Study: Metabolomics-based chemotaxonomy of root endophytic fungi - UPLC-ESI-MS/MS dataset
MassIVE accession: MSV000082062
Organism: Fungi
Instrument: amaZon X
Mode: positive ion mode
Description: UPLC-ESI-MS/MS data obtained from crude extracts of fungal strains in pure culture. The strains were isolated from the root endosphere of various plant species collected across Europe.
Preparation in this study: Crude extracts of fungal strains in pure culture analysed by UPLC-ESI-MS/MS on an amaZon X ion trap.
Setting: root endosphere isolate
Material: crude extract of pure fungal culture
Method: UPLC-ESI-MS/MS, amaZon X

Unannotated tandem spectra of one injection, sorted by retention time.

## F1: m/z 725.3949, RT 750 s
313.270(80); 405.303(13); 417.238(17); 435.280(100)
436.290(32); 453.296(77); 454.266(13); 695.228(12)
707.267(12); 708.304(11)

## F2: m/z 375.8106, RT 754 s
157.071(13); 209.111(14); 223.105(17); 225.175(23)
235.143(11); 249.149(100); 250.152(40); 251.149(43)
277.148(13); 291.172(11)

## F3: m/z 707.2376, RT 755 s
295.202(11); 377.294(14); 399.281(24); 405.297(18)
417.288(58); 435.258(100); 436.263(21); 453.306(14)
689.366(60); 690.464(12)

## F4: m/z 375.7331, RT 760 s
197.103(12); 209.088(13); 223.096(12); 225.156(38)
249.110(100); 250.110(42); 251.136(26); 291.171(16)
295.185(10); 305.147(13)

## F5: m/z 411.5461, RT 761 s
251.164(8); 267.154(11); 269.172(12); 285.177(6)
309.195(8); 375.296(18); 383.293(7); 391.298(6)
393.273(100); 394.286(28)

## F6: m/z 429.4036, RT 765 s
241.189(17); 285.133(21); 287.158(45); 288.169(12)
305.150(11); 365.286(12); 383.300(38); 393.249(20)
411.273(100); 412.278(25)

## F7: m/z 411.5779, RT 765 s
191.091(8); 267.177(7); 269.161(18); 285.141(12)
287.139(8); 341.205(7); 365.280(20); 375.277(9)
393.282(100); 394.243(20)

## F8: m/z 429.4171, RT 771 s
241.193(11); 285.139(22); 287.159(35); 365.288(13)
383.273(33); 393.279(14); 409.275(47); 410.298(27)
411.297(100); 412.289(22)

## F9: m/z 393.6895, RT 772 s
227.111(9); 249.153(9); 251.153(5); 267.160(35)
268.152(6); 291.227(7); 305.197(9); 309.185(6)
375.265(100); 376.257(29)

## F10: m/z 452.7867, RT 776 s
184.198(7); 185.236(1); 312.337(100); 313.312(21)
314.302(2)

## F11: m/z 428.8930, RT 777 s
283.216(3); 285.161(3); 287.139(4); 381.302(5)
383.184(4); 391.299(8); 392.286(4); 409.293(100)
410.280(23); 411.258(12)

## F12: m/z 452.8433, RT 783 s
295.191(8); 309.106(29); 312.371(100); 313.386(21)
325.104(12); 411.177(23); 413.168(18); 432.465(8)
433.074(9); 435.220(6)

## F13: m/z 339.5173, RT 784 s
191.143(8); 227.172(7); 241.197(9); 255.130(10)
269.145(7); 283.180(6); 303.254(26); 304.285(6)
321.277(100); 322.187(12)

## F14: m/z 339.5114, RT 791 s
123.121(12); 155.106(26); 190.974(17); 241.240(17)
268.911(14); 279.336(20); 294.053(22); 303.235(48)
321.245(100); 322.315(30)

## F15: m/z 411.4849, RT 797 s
175.076(7); 191.078(14); 215.093(5); 267.144(6)
269.111(5); 309.103(4); 323.256(4); 341.233(4)
393.280(100); 394.252(28)

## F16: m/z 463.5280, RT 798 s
355.193(100); 356.202(38); 357.177(11); 418.149(8)
430.276(19); 431.291(11); 444.175(12); 445.229(47)
446.325(16); 447.312(25)

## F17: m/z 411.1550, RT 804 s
191.074(18); 215.136(10); 267.104(12); 269.118(9)
285.174(17); 309.133(10); 391.292(39); 392.239(14)
393.308(100); 394.263(18)

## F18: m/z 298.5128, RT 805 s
125.115(36); 170.959(37); 182.986(59); 211.076(36)
229.278(41); 245.147(38); 256.184(32); 281.146(81)
285.241(48); 296.241(100)

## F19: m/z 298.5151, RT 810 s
135.084(22); 159.022(27); 173.214(19); 180.022(14)
185.084(12); 238.897(16); 253.088(32); 270.247(62)
280.328(100); 281.222(28)

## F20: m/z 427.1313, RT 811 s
267.173(54); 285.170(35); 289.136(22); 327.250(15)
373.259(18); 381.285(17); 391.247(40); 407.317(23)
409.301(100); 410.277(29)

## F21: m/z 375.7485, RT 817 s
157.098(13); 209.103(15); 223.088(28); 235.134(10)
249.139(100); 250.121(23); 251.143(67); 252.151(11)
277.128(12); 291.186(8)

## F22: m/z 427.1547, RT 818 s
267.169(15); 285.210(13); 297.214(8); 301.178(8)
309.213(11); 391.239(26); 407.238(19); 408.341(20)
409.296(100); 410.265(28)

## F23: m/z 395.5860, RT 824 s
251.164(35); 269.189(42); 271.176(15); 293.193(34)
307.227(22); 311.213(96); 312.157(19); 325.226(22)
377.253(100); 378.281(26)

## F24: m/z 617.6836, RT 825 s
375.461(34); 411.303(26); 459.022(37); 499.346(100)
520.429(26); 539.280(47); 574.326(29); 581.221(54)
599.403(32); 600.236(30)

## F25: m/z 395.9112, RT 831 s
251.162(23); 252.150(10); 269.157(35); 283.163(11)
293.174(38); 311.186(100); 312.168(16); 325.221(16)
377.290(87); 378.302(18)

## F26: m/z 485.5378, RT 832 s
255.102(66); 360.190(66); 407.170(40); 414.233(38)
425.209(66); 439.273(51); 450.959(40); 466.299(97)
467.305(100); 468.310(52)

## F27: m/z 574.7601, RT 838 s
259.219(11); 276.276(16); 277.218(12); 280.286(30)
376.343(10); 538.470(52); 539.471(24); 556.536(100)
557.481(40); 558.521(10)

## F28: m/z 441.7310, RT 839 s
219.173(14); 301.188(11); 315.233(19); 317.242(12)
382.384(11); 406.423(14); 422.265(16); 423.316(100)
424.276(57); 425.199(12)

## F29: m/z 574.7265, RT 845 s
259.253(13); 276.284(16); 280.263(27); 376.356(9)
394.244(9); 538.489(54); 539.469(23); 556.464(100)
557.461(44); 558.576(7)

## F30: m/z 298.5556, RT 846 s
157.091(63); 169.098(34); 171.041(32); 183.022(64)
197.116(40); 199.991(36); 226.112(100); 226.997(30)
235.084(35); 270.330(41)

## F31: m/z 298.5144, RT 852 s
137.084(23); 142.960(30); 156.916(59); 157.128(62)
169.104(84); 171.084(42); 172.834(38); 183.096(100)
212.189(35); 280.991(27)

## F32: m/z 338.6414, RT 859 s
149.160(11); 163.159(9); 177.174(8); 191.200(6)
219.244(7); 254.229(7); 303.268(84); 304.276(19)
321.293(100); 322.281(18)

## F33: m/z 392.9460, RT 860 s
113.137(9); 149.010(100); 167.020(22); 183.980(10)
260.274(10); 268.119(19); 279.084(45); 281.092(15)
282.090(9); 296.074(11)

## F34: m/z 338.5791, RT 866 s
121.129(7); 135.118(9); 149.135(10); 163.084(7)
177.107(7); 191.076(8); 303.267(84); 304.299(17)
321.282(100); 322.319(18)

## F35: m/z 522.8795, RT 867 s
257.022(2); 268.222(3); 270.304(76); 271.305(16)
296.361(3); 297.306(2); 298.348(100); 299.337(17)
461.346(2); 520.397(2)

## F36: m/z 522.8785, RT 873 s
270.279(64); 296.354(12); 297.190(11); 298.326(100)
299.344(30); 322.162(8); 351.208(15); 409.232(10)
411.292(11); 465.407(9)

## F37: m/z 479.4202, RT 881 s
197.090(100); 217.928(12); 270.135(14); 354.151(13)
356.058(15); 368.278(15); 433.285(19); 435.310(34)
460.174(19); 463.177(15)

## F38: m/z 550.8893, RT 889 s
255.237(2); 296.363(3); 298.295(100); 299.313(25)
300.317(2); 426.116(3); 491.329(3); 506.366(2)
534.783(2); 535.351(22)

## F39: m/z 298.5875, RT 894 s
113.142(95); 162.929(56); 170.114(19); 200.052(44)
237.053(90); 252.173(10); 252.870(52); 253.176(100)
256.147(35); 268.240(40)

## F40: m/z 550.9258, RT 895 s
296.335(6); 297.370(4); 298.328(100); 299.341(17)
393.237(5); 505.277(4); 531.293(4); 533.293(6)
534.465(5); 535.371(11)

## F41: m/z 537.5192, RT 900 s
197.052(15); 213.157(9); 255.114(100); 256.136(12)
464.411(3); 478.369(3); 491.426(9); 497.249(12)
508.372(2); 535.473(3)

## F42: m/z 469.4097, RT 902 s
283.122(15); 397.134(15); 409.253(18); 422.245(17)
423.198(15); 424.257(18); 451.281(100); 452.124(18)
452.327(21); 467.203(33)

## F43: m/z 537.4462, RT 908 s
197.106(29); 255.091(100); 299.298(11); 401.302(18)
453.291(12); 479.197(10); 491.329(27); 493.126(15)
497.244(11); 519.472(13)

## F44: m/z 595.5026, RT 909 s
255.096(35); 256.084(3); 271.128(18); 313.153(100)
314.134(12); 549.398(3); 575.306(3); 577.326(4)
579.301(4); 593.487(3)

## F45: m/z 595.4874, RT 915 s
213.059(4); 255.104(27); 256.115(4); 271.123(15)
272.152(2); 313.149(100); 314.176(14); 469.210(2)
577.236(3); 579.331(3)

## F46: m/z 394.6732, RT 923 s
133.050(2); 134.109(100); 135.120(8); 136.099(2)
281.332(2); 282.182(6); 308.201(2); 322.205(30)
323.242(35); 324.239(5)

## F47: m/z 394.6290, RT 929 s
134.079(100); 135.120(6); 252.163(6); 268.145(19)
269.116(7); 282.143(12); 309.183(6); 322.219(33)
323.220(49); 324.248(7)

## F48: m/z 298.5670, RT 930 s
141.023(21); 185.938(87); 211.022(47); 213.147(33)
253.116(39); 253.306(24); 268.245(100); 269.022(27)
278.084(69); 283.334(21)

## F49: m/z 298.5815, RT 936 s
113.022(78); 121.116(48); 131.022(38); 180.055(52)
199.043(29); 209.986(5); 245.241(34); 254.209(8)
278.866(100); 280.178(38)

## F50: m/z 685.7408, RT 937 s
513.336(47); 545.270(33); 574.397(35); 598.428(50)
615.422(100); 616.447(35); 618.678(52); 640.324(29)
647.709(30); 683.422(100)

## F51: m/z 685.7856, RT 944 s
371.160(25); 387.186(17); 429.230(100); 430.262(26)
489.308(21); 611.267(25); 612.420(24); 615.419(69)
640.302(37); 683.327(65)

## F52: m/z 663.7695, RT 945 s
336.183(8); 495.237(24); 496.206(18); 543.348(5)
549.302(11); 551.294(87); 552.262(35); 553.228(7)
607.292(100); 608.294(34)

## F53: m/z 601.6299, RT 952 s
349.129(44); 387.210(44); 415.228(64); 416.235(43)
459.320(36); 523.383(100); 527.486(40); 557.354(39)
583.319(99); 599.568(38)

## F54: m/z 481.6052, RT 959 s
283.127(1); 325.170(16); 326.077(1); 341.155(1)
355.169(100); 356.181(25); 357.167(2); 453.214(3)
463.231(2)

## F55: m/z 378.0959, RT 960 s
157.051(50); 159.078(47); 171.112(73); 183.095(29)
197.085(37); 251.177(39); 253.160(100); 293.205(93)
295.157(44); 309.215(35)

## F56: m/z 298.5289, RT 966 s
111.080(85); 125.039(100); 211.178(15); 219.031(1)
239.074(2); 244.272(38); 246.147(22); 268.291(93)
279.191(83); 280.065(67)

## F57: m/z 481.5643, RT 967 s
283.133(14); 325.181(15); 355.186(100); 356.172(23)
399.113(5); 435.308(7); 453.310(5); 463.354(6)
464.280(6); 465.288(20)

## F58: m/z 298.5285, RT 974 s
146.936(52); 153.178(100); 181.080(6); 212.083(45)
225.021(8); 233.240(29); 240.022(37); 254.178(23)
270.272(56); 281.147(34)

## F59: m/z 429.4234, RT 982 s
309.286(35); 310.172(10); 311.300(100); 371.186(22)
383.108(12); 392.254(12); 409.292(16); 410.260(19)
411.272(25); 427.337(13)

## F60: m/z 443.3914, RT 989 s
261.111(73); 311.203(43); 383.184(44); 385.291(100)
396.217(60); 397.219(50); 399.201(60); 425.299(85)
426.360(48); 441.341(77)

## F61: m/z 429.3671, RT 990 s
309.250(43); 311.315(100); 315.057(15); 324.285(22)
371.238(28); 383.312(19); 394.350(16); 409.349(16)
411.289(38); 427.314(14)

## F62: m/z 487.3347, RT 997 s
287.100(38); 305.059(100); 429.252(72); 441.077(38)
467.256(46); 468.256(42); 469.273(59); 470.303(42)
471.215(77); 485.273(83)

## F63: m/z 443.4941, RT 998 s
188.993(23); 261.094(100); 309.244(38); 311.376(37)
363.266(28); 385.258(68); 386.255(32); 425.229(38)
426.129(36); 427.339(42)

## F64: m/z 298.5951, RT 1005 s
111.033(100); 147.137(13); 152.053(55); 240.303(52)
251.120(14); 254.147(39); 270.272(79); 281.177(16)

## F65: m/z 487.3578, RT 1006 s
189.031(32); 264.139(34); 305.059(79); 315.076(36)
429.237(70); 441.252(33); 467.299(46); 469.355(42)
471.228(36); 485.323(100)

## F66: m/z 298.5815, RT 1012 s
175.177(93); 191.053(71); 249.053(66); 251.167(9)
263.116(100)

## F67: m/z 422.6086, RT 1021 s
148.085(14); 195.092(15); 321.096(20); 322.204(9)
336.241(100); 337.253(36); 350.292(11); 351.280(7)
377.294(31); 378.327(7)

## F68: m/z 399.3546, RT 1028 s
199.053(27); 233.033(34); 283.243(46); 299.102(100)
300.295(23); 311.279(67); 341.250(70); 380.097(26)
381.221(26); 382.377(42)

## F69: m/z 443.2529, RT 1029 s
261.133(100); 271.010(34); 311.231(63); 317.156(35)
360.178(31); 367.339(35); 385.208(82); 399.328(40)
423.429(31); 425.263(38)

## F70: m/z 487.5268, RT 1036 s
261.112(30); 264.111(55); 305.169(45); 429.230(77)
441.263(30); 453.304(33); 468.317(35); 469.405(49)
470.306(45); 471.273(100)

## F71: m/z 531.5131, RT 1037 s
195.026(8); 296.291(100); 297.297(20); 349.144(12)
485.142(9); 487.292(12); 512.439(53); 513.422(21)
515.293(9); 529.372(15)

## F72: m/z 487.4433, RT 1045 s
203.035(27); 264.102(24); 305.097(100); 429.373(52)
437.363(25); 441.347(44); 443.251(26); 467.282(24)
470.384(29); 485.327(83)

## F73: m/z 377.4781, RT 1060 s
119.033(11); 157.087(16); 251.144(40); 253.102(14)
283.254(18); 293.173(100); 294.137(17); 297.195(18)
307.228(23); 311.182(16)

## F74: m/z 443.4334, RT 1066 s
247.018(77); 261.061(95); 306.725(86); 309.194(77)
311.180(65); 338.829(47); 384.294(51); 399.255(48)
400.282(74); 425.200(100)

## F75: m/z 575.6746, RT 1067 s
194.955(58); 393.188(100); 528.161(65); 533.302(81)
534.188(76); 534.973(58); 556.446(93); 558.339(67)
558.556(54); 559.311(90)

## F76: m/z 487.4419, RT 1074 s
305.168(66); 407.200(76); 421.744(58); 440.357(50)
444.926(70); 463.288(60); 463.783(100); 464.988(82)
467.257(59); 471.262(59)

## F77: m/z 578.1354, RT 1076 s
257.076(17); 265.273(16); 276.255(16); 296.302(90)
297.317(19); 314.359(51); 558.454(34); 560.508(100)
561.499(43); 576.327(60)

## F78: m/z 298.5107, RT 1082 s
115.993(60); 164.209(67); 199.928(53); 254.991(52)
255.856(62); 279.022(54); 279.906(100); 291.710(97)
293.180(51); 297.009(89)

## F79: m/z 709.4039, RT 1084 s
337.246(9); 339.252(10); 340.235(8); 353.254(14)
365.249(12); 367.250(9); 689.523(70); 690.541(48)
691.496(100); 692.511(50)

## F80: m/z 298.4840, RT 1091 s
179.991(50); 184.990(74); 202.210(73); 231.178(62)
253.022(64); 269.069(90); 275.763(50); 279.094(83)
280.013(71); 281.137(100)

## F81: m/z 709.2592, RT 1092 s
297.232(11); 339.300(11); 351.267(13); 365.286(14)
367.255(12); 503.312(14); 689.491(88); 690.480(56)
691.504(100); 692.503(43)

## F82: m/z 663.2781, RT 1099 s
336.139(17); 495.271(18); 496.230(9); 543.338(100)
544.302(34); 549.247(30); 551.267(53); 552.245(22)
607.301(46); 608.337(17)

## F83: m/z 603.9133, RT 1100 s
512.981(50); 522.211(100); 523.176(37); 526.743(33)
574.106(38); 576.591(39); 581.568(60); 587.396(32)
588.178(40); 594.631(39)

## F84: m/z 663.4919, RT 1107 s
336.137(15); 495.156(7); 543.346(100); 544.328(23)
549.248(19); 551.279(29); 552.267(11); 607.283(27)
608.328(11); 647.386(13)

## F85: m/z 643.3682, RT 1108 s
542.571(63); 550.893(57); 570.450(66); 573.929(51)
595.793(56); 614.983(75); 624.803(54); 625.294(65)
627.274(100); 635.369(59)

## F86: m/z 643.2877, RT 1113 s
542.611(100); 550.873(33); 561.530(28); 595.691(29)
598.274(54); 613.940(40); 622.504(29); 625.421(45)
626.260(29); 631.701(27)

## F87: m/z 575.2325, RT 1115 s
455.319(100); 456.274(16); 495.279(22); 496.269(14)
513.697(28); 515.672(11); 527.738(37); 528.151(11)
534.219(10); 558.406(10)

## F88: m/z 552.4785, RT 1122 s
359.848(25); 361.872(100); 362.892(21); 491.851(22)
492.392(18); 493.233(25); 493.586(17); 523.160(20)
523.564(24); 534.259(19)

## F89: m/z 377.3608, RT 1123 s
155.084(17); 157.093(20); 171.148(34); 197.004(16)
251.110(100); 252.133(30); 253.120(20); 293.204(40)
332.850(19); 347.823(17)

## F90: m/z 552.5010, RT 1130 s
359.883(19); 361.854(100); 455.086(14); 489.833(15)
490.672(16); 491.353(21); 492.207(17); 494.012(14)
494.383(26); 523.595(15)

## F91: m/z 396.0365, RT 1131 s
251.135(41); 253.139(62); 269.192(39); 271.149(65)
337.290(32); 338.192(33); 363.230(100); 376.240(72)
377.258(60); 378.271(62)

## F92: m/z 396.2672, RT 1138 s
251.194(55); 253.161(58); 271.207(74); 310.156(37)
337.226(43); 363.258(100); 364.249(31); 376.352(37)
377.267(42); 378.244(63)

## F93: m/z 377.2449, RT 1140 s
157.084(33); 159.173(50); 171.086(30); 197.111(37)
250.084(18); 251.129(100); 253.084(21); 293.186(31)
332.888(23); 361.169(23)

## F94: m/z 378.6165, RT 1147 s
157.024(24); 159.114(49); 171.074(42); 199.144(18)
251.161(25); 253.139(100); 255.203(17); 293.158(36)
295.157(36); 309.199(50)

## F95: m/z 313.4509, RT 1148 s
131.077(63); 137.109(60); 139.048(94); 201.147(51)
211.178(55); 254.124(71); 268.116(46); 284.053(85)
294.043(62); 296.249(100)

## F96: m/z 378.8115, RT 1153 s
128.086(20); 145.124(19); 159.092(37); 225.230(21)
239.221(28); 253.134(100); 295.076(30); 309.225(61)
323.356(18); 334.084(21)

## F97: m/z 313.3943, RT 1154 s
101.048(62); 109.146(80); 117.053(36); 145.121(36)
173.147(44); 224.241(36); 229.147(39); 257.243(100)
285.209(35); 295.057(72)

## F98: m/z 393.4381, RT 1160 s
145.053(40); 173.071(54); 251.201(48); 265.128(34)
267.180(37); 268.115(100); 269.141(81); 270.083(38)
310.234(55); 375.960(40)

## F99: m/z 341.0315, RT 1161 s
109.019(89); 137.058(61); 141.022(64); 153.168(41)
215.084(43); 265.266(100); 296.772(68); 297.303(33)
314.022(43); 330.335(51)
